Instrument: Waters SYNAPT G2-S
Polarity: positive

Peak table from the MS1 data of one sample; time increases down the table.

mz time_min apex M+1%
369.828 14.29 2.5e2 -
148.113 14.29 1.2e2 -
266.914 14.35 2.7e2 -
267.951 14.35 2.0e2 -
194.938 14.35 1.9e2 -
305.863 14.35 1.7e2 -
260.860 14.35 1.4e2 -
317.849 14.35 1.3e2 -
148.986 14.35 1.1e2 -
227.883 14.41 5.0e2 -
210.928 14.41 2.4e2 -
309.083 14.41 2.2e2 -
226.158 14.41 1.3e2 -
144.982 14.41 1.1e2 -
234.920 14.48 2.8e2 -
251.904 14.48 1.7e2 -
149.928 14.48 1.4e2 -
325.859 14.54 1.8e2 -
195.119 14.62 1.5e2 -
